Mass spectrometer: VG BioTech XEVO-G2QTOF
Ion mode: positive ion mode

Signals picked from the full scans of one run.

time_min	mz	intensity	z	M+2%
0.15	96.962	3.7e1	-	-
0.24	141.957	8.5e1	-	-
0.24	97.970	5.1e1	-	-
0.27	97.966	1.3e2	-	-
0.35	97.968	4.0e1	-	-
0.41	97.967	1.0e2	-	-
0.42	141.958	6.1e1	-	-
0.46	141.958	6.1e1	-	-
0.46	97.964	3.9e1	-	-
0.52	97.969	6.6e1	-	-
0.74	110.008	6.6e2	-	-
0.74	111.011	1.3e2	-	-
0.74	68.983	1.2e2	-	-
0.88	84.045	2.0e2	-	-
0.98	233.058	7.4e1	-	-
0.98	144.008	5.1e1	-	-
0.98	144.015	5.0e1	-	-
1.00	179.049	3.8e2	-	-
1.02	76.020	8.2e1	-	-
1.02	116.013	6.6e1	-	-
1.52	68.997	3.4e1	-	-
1.85	136.061	3.3e2	-	-
2.00	164.044	1.1e2	-	-
2.03	163.038	9.2e2	-	-
2.19	129.052	4.6e1	-	-
2.28	120.080	4.2e2	-	-
2.28	121.067	3.8e1	-	-
2.45	429.092	6.1e1	-	-
2.47	692.184	8.7e1	-	-
2.47	690.174	3.9e1	-	-
2.69	117.033	3.2e2	-	-
2.70	163.038	4.3e3	1	-
2.70	355.105	1.4e2	-	-
2.72	145.027	3.2e2	-	-
2.73	135.043	3.0e2	-	-
3.04	287.055	2.5e3	-	-
3.04	757.222	6.3e2	-	-
3.05	288.057	1.0e3	1	-
3.06	758.223	1.3e3	-	-
3.12	89.036	5.5e1	-	-
